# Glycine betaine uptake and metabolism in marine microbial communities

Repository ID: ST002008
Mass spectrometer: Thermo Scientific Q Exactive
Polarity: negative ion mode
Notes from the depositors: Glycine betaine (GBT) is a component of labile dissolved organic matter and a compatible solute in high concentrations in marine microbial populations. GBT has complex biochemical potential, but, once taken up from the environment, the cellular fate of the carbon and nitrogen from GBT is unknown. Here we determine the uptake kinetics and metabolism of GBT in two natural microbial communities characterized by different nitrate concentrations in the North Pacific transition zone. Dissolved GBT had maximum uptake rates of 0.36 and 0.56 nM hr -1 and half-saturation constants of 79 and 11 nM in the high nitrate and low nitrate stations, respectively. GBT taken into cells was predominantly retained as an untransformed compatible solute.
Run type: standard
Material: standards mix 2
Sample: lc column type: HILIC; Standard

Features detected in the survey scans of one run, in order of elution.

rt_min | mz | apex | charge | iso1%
3.57 | 380.0647 | 1.1e5 | - | -
3.59 | 82.0287 | 2.5e5 | - | -
3.60 | 109.0397 | 7.9e5 | - | -
3.60 | 61.1145 | 7.8e5 | - | -
3.60 | 60.8696 | 7.4e5 | - | -
3.60 | 82.0399 | 5.6e5 | - | -
3.60 | 91.0290 | 5.3e5 | - | -
3.60 | 92.0242 | 3.2e5 | - | -
3.60 | 162.9498 | 3.1e5 | - | -
3.60 | 150.0664 | 2.8e5 | - | -
3.60 | 107.0433 | 2.7e5 | - | -
3.60 | 124.0506 | 2.1e5 | - | -
3.60 | 162.0665 | 1.8e5 | - | -
3.60 | 95.0240 | 1.4e5 | - | -
3.60 | 189.0771 | 1.1e5 | - | -
3.60 | 149.0460 | 1.1e5 | - | -
3.60 | 109.9409 | 9.8e4 | - | -
3.62 | 61.0268 | 2.9e5 | - | -
3.63 | 268.9153 | 1.3e5 | - | -
3.63 | 78.9177 | 1.2e5 | - | -
3.65 | 228.0632 | 1.5e5 | - | -
3.66 | 145.0510 | 4.8e5 | - | -
3.66 | 130.0401 | 4.1e5 | - | -
3.66 | 121.0509 | 4.0e5 | - | -
3.66 | 118.0400 | 3.2e5 | - | -
3.66 | 171.0666 | 3.2e5 | - | -
3.66 | 105.0447 | 3.1e5 | - | -
3.66 | 159.0667 | 2.2e5 | - | -
3.69 | 61.0085 | 1.5e5 | - | -
3.69 | 61.0099 | 1.4e5 | - | -
3.69 | 228.0698 | 1.4e5 | - | -
3.72 | 139.9372 | 1.6e5 | - | -
3.72 | 114.0186 | 9.5e4 | - | -
3.75 | 60.7634 | 1.6e5 | - | -
3.77 | 194.9054 | 1.3e5 | - | -
3.78 | 163.0617 | 2.9e5 | - | -
3.78 | 65.0134 | 2.5e5 | - | -
3.78 | 68.0130 | 1.8e5 | - | -
3.81 | 184.0068 | 1.3e5 | - | -
3.84 | 76.9688 | 1.1e5 | - | -
3.84 | 352.8949 | 8.9e4 | - | -
3.86 | 347.8860 | 1.3e5 | - | -
3.86 | 239.1400 | 1.2e5 | - | -
3.87 | 400.8683 | 3.2e5 | - | -
3.87 | 334.8967 | 3.2e5 | - | -
3.87 | 165.1107 | 1.5e5 | - | -
3.87 | 440.8607 | 1.4e5 | - | -
3.89 | 228.0552 | 1.6e5 | - | -
3.89 | 336.3278 | 1.2e5 | - | -
3.90 | 110.9747 | 4.6e5 | - | -
3.92 | 122.9665 | 4.3e5 | - | -
3.92 | 113.0597 | 1.1e5 | - | -
3.96 | 82.9530 | 3.8e5 | - | -
3.96 | 154.0866 | 1.4e5 | - | -
3.96 | 143.0704 | 1.3e5 | - | -
3.98 | 82.0399 | 5.1e5 | - | -
3.98 | 145.0509 | 4.5e5 | - | -
3.98 | 92.0243 | 4.3e5 | - | -
3.98 | 82.0286 | 3.5e5 | - | -
3.98 | 123.0554 | 2.8e5 | - | -
3.98 | 114.0186 | 2.2e5 | - | -
3.98 | 81.0446 | 2.0e5 | - | -
3.98 | 227.2015 | 1.5e5 | - | -
3.98 | 99.0189 | 1.3e5 | - | -
3.98 | 189.0770 | 1.0e5 | - | -
3.99 | 149.0591 | 2.4e5 | - | -
3.99 | 247.9883 | 2.2e5 | - | -
3.99 | 213.0730 | 1.5e5 | - | -
3.99 | 96.0080 | 1.5e5 | - | -
3.99 | 418.8662 | 1.3e5 | - | -
3.99 | 109.9409 | 1.2e5 | - | -
4.01 | 133.0384 | 3.4e5 | - | -
4.01 | 103.9978 | 1.1e5 | - | -
4.01 | 84.9501 | 9.8e4 | - | -
4.03 | 312.9020 | 1.4e5 | - | -
4.04 | 121.0509 | 2.6e5 | - | -
4.06 | 246.9299 | 1.9e5 | - | -
4.07 | 211.0582 | 2.2e5 | - | -
4.08 | 61.0169 | 6.8e5 | - | -
4.08 | 60.8696 | 6.7e5 | - | -
4.08 | 61.0269 | 3.2e5 | - | -
4.08 | 268.9248 | 1.2e5 | - | -
4.08 | 76.9688 | 9.9e4 | - | -
4.10 | 145.9827 | 1.4e5 | - | -
4.10 | 560.8764 | 1.4e5 | - | -
4.10 | 281.2488 | 1.0e5 | - | -
4.12 | 228.0539 | 1.9e5 | - | -
4.13 | 60.9570 | 2.3e5 | - | -
4.15 | 61.0020 | 8.0e5 | - | -
4.16 | 117.0547 | 6.7e5 | - | -
4.16 | 100.0393 | 1.3e5 | - | -
4.16 | 154.0865 | 1.1e5 | - | -
4.18 | 130.0401 | 2.3e5 | - | -
4.19 | 132.0558 | 5.7e5 | - | -
4.19 | 60.9668 | 5.1e5 | - | -
4.19 | 123.0554 | 2.1e5 | - | -
4.19 | 136.0506 | 1.9e5 | - | -
4.19 | 133.0510 | 1.3e5 | - | -
4.19 | 162.0666 | 1.0e5 | - | -
4.19 | 198.0782 | 9.8e4 | - | -
4.21 | 91.0290 | 4.1e5 | - | -
4.21 | 99.0189 | 1.5e5 | - | -
4.21 | 159.0668 | 1.4e5 | - | -
4.21 | 186.0780 | 8.7e4 | - | -
4.21 | 103.9979 | 8.6e4 | - | -
4.22 | 61.0359 | 2.8e5 | - | -
4.22 | 68.0130 | 2.3e5 | - | -
4.22 | 65.0134 | 2.2e5 | - | -
4.22 | 113.0597 | 2.1e5 | - | -
4.22 | 193.0502 | 1.5e5 | - | -
4.22 | 61.0086 | 1.3e5 | - | -
4.24 | 152.0107 | 4.0e5 | - | -
4.24 | 60.9737 | 2.1e5 | - | -
4.24 | 151.0118 | 1.2e5 | - | -
4.25 | 184.0068 | 1.1e5 | - | -
4.25 | 440.8609 | 9.4e4 | - | -
4.27 | 250.0947 | 7.7e5 | 1 | 18
4.27 | 118.0400 | 2.8e5 | - | -
4.27 | 171.0668 | 2.3e5 | - | -
4.28 | 272.0769 | 1.9e5 | - | -
4.28 | 228.0499 | 1.9e5 | - | -
4.28 | 60.7634 | 1.3e5 | - | -
4.30 | 155.0227 | 1.7e5 | - | -
4.31 | 312.9023 | 1.2e5 | - | -
4.31 | 135.0435 | 1.2e5 | - | -
4.33 | 145.0509 | 6.9e5 | - | -
4.33 | 92.0242 | 5.0e5 | - | -
4.33 | 111.0553 | 4.0e5 | - | -
4.33 | 150.0664 | 3.2e5 | - | -
4.33 | 185.0450 | 2.5e5 | - | -
4.33 | 137.0347 | 2.4e5 | - | -
4.33 | 157.0502 | 2.4e5 | - | -
4.33 | 96.0556 | 1.9e5 | - | -
4.33 | 160.0622 | 7.7e4 | - | -
4.34 | 194.9054 | 1.1e5 | - | -
4.36 | 60.9671 | 5.5e5 | - | -
4.36 | 239.1400 | 9.9e4 | - | -
4.37 | 336.3276 | 1.0e5 | - | -
4.39 | 80.9156 | 4.3e5 | - | -
4.39 | 334.0773 | 1.3e5 | - | -
4.39 | 440.8618 | 1.0e5 | - | -
4.40 | 60.9803 | 1.9e5 | - | -
4.40 | 61.0049 | 1.8e5 | - | -
4.40 | 87.0076 | 1.5e5 | - | -
4.43 | 103.9978 | 1.3e5 | - | -
4.43 | 76.9688 | 1.1e5 | - | -
4.43 | 96.0080 | 1.0e5 | - | -
4.45 | 138.0188 | 1.3e5 | - | -
4.49 | 164.0346 | 1.4e5 | - | -
4.51 | 213.0731 | 1.6e5 | - | -
4.51 | 154.0866 | 1.5e5 | - | -
4.54 | 148.9882 | 1.4e5 | - | -
4.56 | 215.8375 | 7.2e5 | - | -
4.56 | 78.9177 | 3.5e5 | - | -
4.56 | 648.2513 | 1.2e5 | - | -
4.56 | 109.9948 | 1.2e5 | - | -
4.57 | 79.9562 | 6.1e5 | - | -
4.57 | 240.9823 | 1.5e5 | - | -
4.59 | 114.9352 | 6.6e5 | - | -
4.59 | 327.9070 | 2.2e5 | - | -
4.59 | 299.8755 | 1.8e5 | - | -
4.60 | 438.8077 | 3.9e5 | - | -
4.60 | 217.8357 | 3.4e5 | - | -
4.60 | 444.6439 | 2.3e5 | - | -
4.60 | 254.9536 | 2.1e5 | - | -
4.60 | 227.8303 | 1.6e5 | - | -
4.62 | 132.0557 | 6.7e5 | - | -
4.62 | 92.0242 | 6.1e5 | - | -
4.62 | 110.9912 | 5.7e5 | - | -
4.62 | 120.0556 | 3.5e5 | - | -
4.62 | 136.0507 | 3.1e5 | - | -
4.62 | 130.0400 | 3.1e5 | - | -
4.62 | 84.0079 | 2.9e5 | - | -
4.62 | 109.9988 | 2.6e5 | - | -
4.62 | 68.0130 | 2.4e5 | - | -
4.62 | 121.0509 | 2.3e5 | - | -
4.62 | 118.0400 | 2.3e5 | - | -
4.62 | 380.7145 | 2.2e5 | - | -
4.62 | 440.8059 | 1.7e5 | - | -
4.62 | 114.0186 | 1.5e5 | - | -
4.62 | 100.0029 | 9.8e4 | - | -
4.63 | 82.0399 | 7.4e5 | - | -
4.63 | 91.0290 | 6.9e5 | - | -
4.63 | 82.0287 | 3.3e5 | - | -
4.63 | 61.0267 | 2.7e5 | - | -
4.63 | 144.9746 | 1.1e5 | - | -
4.63 | 110.9997 | 8.8e4 | - | -
4.65 | 61.0028 | 5.8e5 | - | -
4.66 | 315.8703 | 1.7e5 | - | -
4.69 | 61.0041 | 6.9e5 | - | -
4.69 | 193.0501 | 1.6e5 | - | -
4.69 | 89.0233 | 1.4e5 | - | -
4.71 | 107.0352 | 8.1e5 | - | -
4.71 | 61.0171 | 7.3e5 | - | -
4.71 | 60.8696 | 7.0e5 | - | -
4.71 | 60.9669 | 6.9e5 | - | -
4.71 | 445.6424 | 3.3e5 | - | -
4.72 | 443.6443 | 6.8e5 | - | -
4.72 | 87.0076 | 1.2e5 | - | -
4.72 | 131.0351 | 9.8e4 | - | -
